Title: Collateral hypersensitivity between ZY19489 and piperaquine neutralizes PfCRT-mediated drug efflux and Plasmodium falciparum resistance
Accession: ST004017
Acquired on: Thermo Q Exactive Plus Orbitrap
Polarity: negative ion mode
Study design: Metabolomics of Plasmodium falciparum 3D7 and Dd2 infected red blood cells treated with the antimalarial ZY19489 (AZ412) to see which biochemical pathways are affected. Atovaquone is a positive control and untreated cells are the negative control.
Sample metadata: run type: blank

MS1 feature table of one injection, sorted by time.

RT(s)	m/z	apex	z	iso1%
1196	457.218	7.3e4	-	-
1196	441.371	5.6e4	-	-
1196	424.308	5.3e4	-	-
1196	402.287	4.9e4	-	-
1196	358.245	4.9e4	-	-
1196	612.333	2.6e5	1	34
1196	561.144	1.9e5	-	-
1196	345.241	1.9e5	-	-
1196	831.388	1.7e5	1	40
1196	355.169	1.6e5	-	-
1196	569.130	1.3e5	-	-
1196	712.495	1.3e5	1	47
1196	527.204	1.2e5	-	-
1196	324.256	1.2e5	-	-
1196	539.444	1.2e5	-	-
1196	279.234	1.2e5	-	-
1196	753.449	1.1e5	1	42
1196	378.197	1.1e5	-	-
1196	333.191	8.1e4	-	-
1196	400.319	8.0e4	-	-
1196	517.131	7.7e4	-	-
1196	650.477	7.6e4	-	-
1196	594.965	6.7e4	-	-
1196	283.111	6.7e4	-	-
1196	652.493	5.9e4	-	-
1196	636.498	5.5e4	-	-
1196	297.191	5.0e4	-	-
1196	264.161	4.8e4	-	-
1197	308.224	2.5e5	1	27
1197	364.212	1.9e5	-	-
1197	385.180	1.6e5	-	-
1197	473.232	1.5e5	-	-
1197	428.267	9.3e4	-	-
1197	634.482	8.2e4	-	-
1197	561.393	7.5e4	-	-
1197	360.220	7.5e4	-	-
1197	498.194	6.4e4	-	-
1197	335.243	6.2e4	-	-
1197	320.182	5.8e4	-	-
1197	535.413	5.7e4	-	-
1197	459.235	5.0e4	-	-
1197	619.472	1.2e5	-	-
1197	474.372	9.3e4	-	-
1198	555.440	8.5e4	-	-
1198	283.192	8.0e4	-	-
1198	347.256	6.5e4	-	-
1198	346.225	6.3e4	-	-
1198	401.267	5.5e4	-	-
1198	423.361	4.8e4	-	-
1199	397.272	4.2e5	-	-
1199	308.201	2.3e5	-	-
1199	387.288	1.7e5	-	-
1199	414.230	1.0e5	-	-
1199	336.196	8.6e4	-	-
1199	413.233	7.9e4	-	-
1199	411.361	7.0e4	-	-
1199	404.222	6.6e4	-	-
1199	437.304	3.1e5	1	31
1199	372.232	3.0e5	-	-
1199	471.382	2.5e5	1	26
1199	379.262	2.4e5	1	25
1199	374.230	9.4e4	-	-
1199	452.340	9.4e4	-	-
1199	433.272	8.4e4	-	-
1199	357.197	8.1e4	-	-
1199	374.235	7.7e4	-	-
1199	310.198	7.3e4	-	-
1199	472.413	6.8e4	-	-
1199	362.218	6.7e4	-	-
1199	464.323	6.5e4	-	-
1199	450.307	6.3e4	-	-
1199	373.228	6.2e4	-	-
1199	480.418	5.7e4	-	-
1199	344.236	5.4e4	-	-
1200	306.209	2.3e5	-	-
1200	330.209	1.4e5	-	-
1200	647.346	7.0e4	-	-
1200	388.247	5.7e4	-	-
1200	365.319	5.0e4	-	-
1200	468.354	4.4e4	-	-
1200	473.397	4.4e4	-	-
1200	479.387	4.1e5	1	29
1200	403.275	2.2e5	-	-
1200	439.283	1.5e5	-	-
1200	400.327	1.5e5	-	-
1200	307.204	1.5e5	-	-
1200	339.303	1.0e5	-	-
1200	375.243	9.9e4	-	-
1200	389.241	8.3e4	-	-
1200	405.272	6.2e4	-	-
1200	465.371	5.8e4	-	-
1200	366.314	5.5e4	-	-
1200	301.214	4.5e4	-	-
1201	252.198	2.9e5	-	-
1201	383.329	2.1e5	1	28
1201	378.230	2.0e5	-	-
1201	392.246	1.9e5	1	28
1201	318.208	1.5e5	-	-
1201	356.282	1.4e5	-	-
1201	525.429	1.0e5	-	-
1201	477.299	6.9e4	-	-
1201	294.245	5.2e4	-	-
1201	414.262	5.0e4	-	-
1201	370.244	4.6e4	-	-
1202	413.198	8.4e4	-	-
1202	418.262	5.5e4	-	-
1202	329.218	5.4e4	-	-
1202	350.254	5.1e4	-	-
1202	295.240	1.7e5	-	-
1202	291.161	1.6e5	-	-
1202	385.228	5.0e4	-	-
1202	508.377	4.4e4	-	-
1203	370.261	3.0e5	1	19
1203	288.219	2.9e5	-	-
1203	385.309	2.5e5	1	18
1203	391.262	1.1e5	-	-
1203	403.262	1.1e5	-	-
1203	331.240	9.6e4	-	-
1203	460.207	5.9e4	-	-
1203	483.309	5.2e4	-	-
1203	497.325	5.2e4	-	-
1203	331.217	5.2e4	-	-
1203	426.288	4.8e4	-	-
1203	372.251	4.7e4	-	-
1203	388.308	4.5e4	-	-
1203	346.278	4.4e4	-	-
1203	283.240	3.1e5	1	17
1203	359.212	1.7e5	-	-
1203	398.275	1.1e5	-	-
1203	417.277	9.6e4	-	-
1203	290.177	8.3e4	-	-
1203	527.444	7.9e4	-	-
1203	358.317	7.1e4	-	-
1203	298.240	6.6e4	-	-
1203	554.492	6.5e4	-	-
1203	309.256	6.4e4	-	-
1203	470.361	6.0e4	-	-
1203	361.209	5.6e4	-	-
1203	416.278	5.4e4	-	-
1203	403.298	4.9e4	-	-
1203	468.346	4.8e4	-	-
1203	419.331	4.4e4	-	-
1204	400.291	1.6e5	-	-
1204	319.217	1.5e5	-	-
1204	422.257	9.9e4	-	-
1204	253.193	8.0e4	-	-
1204	552.476	5.4e4	-	-
1204	445.309	4.4e4	-	-
1204	408.277	3.0e5	1	24
1204	489.215	2.9e5	1	30
1204	362.235	2.1e5	-	-
1204	354.286	2.0e5	-	-
1204	386.293	1.1e5	-	-
1204	350.283	7.4e4	-	-
1204	494.398	6.5e4	-	-
1204	267.217	6.3e4	-	-
1204	437.267	6.0e4	-	-
1204	408.260	5.8e4	-	-
1204	424.328	5.1e4	-	-
1204	443.350	5.0e4	-	-
1204	467.387	4.9e4	-	-
1205	484.377	3.7e5	1	27
1205	527.435	2.7e5	1	36
1205	250.146	2.3e5	-	-
1205	490.366	1.3e5	1	33
1205	314.271	8.0e4	-	-
1205	398.212	7.4e4	-	-
1205	460.333	6.8e4	-	-
1205	304.193	5.7e4	-	-
1205	362.247	5.6e4	-	-
1205	442.330	4.9e4	-	-
1206	318.906	2.1e5	-	-
1206	316.909	1.6e5	-	-
1206	353.319	1.3e5	-	-
1206	333.196	1.1e5	-	-
1206	434.866	1.0e5	-	-
1206	320.903	1.0e5	-	-
1206	462.855	9.2e4	-	-
1206	293.144	8.3e4	-	-
1206	371.235	5.7e4	-	-
1206	531.364	5.0e4	-	-
1206	424.356	4.9e4	-	-
1206	264.211	4.8e4	-	-
1206	326.210	4.5e4	-	-
1206	397.231	4.5e4	-	-
1206	441.298	2.7e5	1	27
1206	466.849	1.8e5	-	-
1206	464.852	1.7e5	-	-
1206	474.881	1.2e5	-	-
1206	494.887	1.1e5	-	-
1206	318.230	9.9e4	-	-
1206	468.846	9.4e4	-	-
1206	560.827	6.4e4	-	-
1206	472.884	6.3e4	-	-
1206	491.871	6.1e4	-	-
1206	441.408	6.0e4	-	-
1206	343.225	5.8e4	-	-
1206	387.251	5.5e4	-	-
1206	277.051	5.0e4	-	-
1206	374.275	4.7e4	-	-
1207	425.340	4.1e5	1	25
1207	451.283	1.4e5	-	-
1207	346.242	9.9e4	-	-
1207	476.878	9.2e4	-	-
1207	635.550	8.9e4	-	-
1207	548.445	8.6e4	-	-
1207	410.304	7.0e4	-	-
1207	255.197	7.0e4	-	-
1207	364.262	6.1e4	-	-
1207	255.217	4.8e4	-	-
1207	390.249	2.3e5	-	-
1207	441.371	1.6e5	-	-
1207	514.337	1.3e5	-	-
1207	334.180	1.0e5	-	-
1207	389.253	9.9e4	-	-
1207	422.312	5.2e4	-	-
1208	515.333	2.5e5	1	22
1208	344.224	8.9e4	-	-
1208	355.270	7.6e4	-	-
1208	366.277	6.7e4	-	-
1208	413.376	5.1e4	-	-
1208	404.282	4.0e5	1	26
1208	347.235	3.6e5	1	21
1208	265.182	2.9e5	-	-
1208	477.354	2.6e5	1	23
1208	470.398	1.8e5	1	29
1208	301.206	1.5e5	-	-
1208	429.327	1.4e5	-	-
1208	476.358	1.3e5	-	-
1208	402.265	1.1e5	-	-
1208	385.345	6.9e4	-	-
1208	254.250	6.6e4	-	-
1208	321.256	5.5e4	-	-
1208	492.382	5.2e4	-	-
1208	304.053	5.0e4	-	-
1208	481.402	5.0e4	-	-
1208	424.291	4.7e4	-	-
1209	262.182	2.5e5	-	-
1209	455.314	1.7e5	-	-
1209	373.264	1.7e5	-	-
1209	413.267	1.6e5	-	-
1209	526.460	1.0e5	-	-
1209	567.440	7.7e4	-	-
1209	484.413	7.2e4	-	-
1209	416.303	7.1e4	-	-
1209	413.340	6.9e4	-	-
1209	447.288	6.7e4	-	-
1209	257.177	6.4e4	-	-
1209	468.354	6.0e4	-	-
1209	303.203	5.6e4	-	-
1209	534.393	5.6e4	-	-
1209	386.212	5.0e4	-	-
1209	256.237	4.4e4	-	-
1210	480.418	1.4e5	-	-
1210	654.545	1.2e5	-	-
1210	393.350	9.4e4	-	-
1210	486.429	8.6e4	-	-
1210	373.245	6.3e4	-	-
1210	415.355	6.0e4	-	-
1210	400.283	5.8e4	-	-
1210	509.361	1.8e5	-	-
1210	320.308	1.7e5	-	-
1210	371.248	1.7e5	-	-
1210	403.238	1.5e5	-	-
1210	304.169	1.2e5	-	-
1210	376.251	1.2e5	-	-
1210	375.251	1.1e5	-	-
1210	565.424	7.5e4	-	-
1210	269.196	7.5e4	-	-
1210	491.314	6.5e4	-	-
1210	513.392	5.6e4	-	-
1210	277.193	5.3e4	-	-
1210	391.298	5.1e4	-	-
1211	380.330	1.1e5	-	-
1211	269.213	9.9e4	-	-
1211	336.275	9.3e4	-	-
1211	351.207	8.3e4	-	-
1211	276.198	7.9e4	-	-
1211	420.325	6.9e4	-	-
1211	495.309	6.1e4	-	-
1211	384.296	5.2e4	-	-
1211	288.219	3.1e5	1	16
1211	333.233	7.7e4	-	-
1212	335.235	2.3e5	1	21
1212	342.266	9.1e4	-	-
1212	362.231	7.6e4	-	-
1212	526.387	7.2e4	-	-
1212	394.244	7.0e4	-	-
1212	349.222	6.3e4	-	-
1212	438.307	5.8e4	-	-
1212	456.346	5.5e4	-	-
1212	449.304	4.2e5	1	28
1212	345.249	3.3e5	-	-
1212	372.288	3.2e5	1	18
1212	351.303	1.6e5	-	-
1212	455.423	1.3e5	-	-
1212	350.218	1.2e5	-	-
1212	431.293	1.2e5	-	-
1212	356.265	1.0e5	-	-
1212	400.272	8.2e4	-	-
1212	264.035	8.0e4	-	-
1212	388.234	7.8e4	-	-
1212	426.299	7.3e4	-	-
1212	454.356	6.9e4	-	-
1212	454.330	6.7e4	-	-
1212	344.201	6.7e4	-	-
1212	455.278	6.4e4	-	-
1212	395.329	6.4e4	-	-
1212	327.266	6.3e4	-	-
1212	327.219	6.1e4	-	-
1212	349.287	6.1e4	-	-
1212	277.164	5.8e4	-	-
1212	365.318	5.5e4	-	-
1212	265.031	4.7e4	-	-
1213	410.256	2.0e5	-	-
1213	263.166	1.6e5	-	-
1213	616.546	1.4e5	1	37
1213	258.198	1.3e5	-	-
1213	571.167	1.2e5	-	-
1213	334.217	1.1e5	-	-
1213	331.217	9.0e4	-	-
1213	308.201	6.2e4	-	-
1213	346.261	6.1e4	-	-
1213	301.251	5.9e4	-	-
1213	454.338	5.3e4	-	-
1213	471.345	5.1e4	-	-
1213	432.302	4.7e4	-	-
1214	365.282	4.1e5	1	26
1214	439.275	2.1e5	1	25
1214	398.220	7.2e4	-	-
1214	337.228	6.8e4	-	-
1214	432.277	5.4e4	-	-
1214	379.334	5.1e4	-	-
1214	493.403	5.0e4	-	-
1214	326.199	4.0e5	1	17
1214	266.177	2.5e5	-	-
1214	361.251	1.9e5	1	26
1214	403.256	1.4e5	-	-
1214	398.235	1.1e5	-	-
1214	368.201	9.5e4	-	-
1214	397.238	8.6e4	-	-
1214	415.269	8.0e4	-	-
1214	261.198	7.2e4	-	-
1214	346.252	6.9e4	-	-
1214	428.278	6.1e4	-	-
1214	313.240	5.3e4	-	-
1214	390.230	5.1e4	-	-
1214	592.435	5.0e4	-	-
1215	416.265	1.9e5	-	-
1215	413.199	1.4e5	-	-
1215	480.390	1.1e5	-	-
1215	352.265	5.8e4	-	-
1215	323.272	5.8e4	-	-
1215	433.347	2.6e5	1	24
1215	329.282	2.0e5	-	-
1215	265.193	1.2e5	-	-
1215	432.351	6.0e4	-	-
1215	297.208	5.5e4	-	-
1215	275.058	4.8e4	-	-
1216	294.209	2.8e5	1	17
1216	338.271	2.6e5	1	23
1216	451.319	2.6e5	1	25
1216	281.224	2.5e5	-	-
1216	373.236	1.7e5	-	-
1216	285.208	9.9e4	-	-
1216	349.191	9.0e4	-	-
1216	386.293	6.6e4	-	-
1216	341.319	6.6e4	-	-
1216	383.265	6.1e4	-	-
1216	387.324	4.6e4	-	-
1217	465.299	3.4e5	1	23
1217	296.224	3.2e5	1	19
1217	439.356	3.2e5	1	27
1217	313.215	2.1e5	-	-
1217	378.267	1.4e5	-	-
1217	294.245	9.1e4	-	-
1217	442.294	5.4e4	-	-
1217	453.299	3.4e5	1	25
1217	434.293	1.1e5	-	-
1217	496.413	6.9e4	-	-
1217	556.471	6.8e4	-	-
1217	578.419	6.5e4	-	-
1217	487.319	6.1e4	-	-
1217	346.240	4.5e4	-	-
1218	460.333	1.5e5	-	-
1218	445.322	1.2e5	1	47
1218	508.413	8.9e4	-	-
1218	360.277	8.2e4	-	-
1218	352.214	7.8e4	-	-
1218	467.387	7.4e4	-	-
1218	350.283	7.2e4	-	-
1218	257.177	7.1e4	-	-
1218	345.277	6.8e4	-	-
1218	440.259	6.5e4	-	-
1218	429.254	6.4e4	-	-
1218	457.285	6.4e4	-	-
1218	424.356	6.2e4	-	-
1218	497.325	5.9e4	-	-
1218	330.209	5.9e4	-	-
1218	408.288	5.1e4	-	-
